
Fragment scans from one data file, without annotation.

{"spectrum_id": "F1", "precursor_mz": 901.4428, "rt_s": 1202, "mass_to_charge": [866.5079, 865.5036, 860.4657, 434.2629, 433.2573, 375.2510, 374.2419, 373.2362, 357.2402, 356.2325, 355.2271, 339.2299, 338.2213, 337.2166], "abundance": [142, 270, 112, 112, 368, 80, 289, 999, 105, 206, 754, 141, 158, 589]}
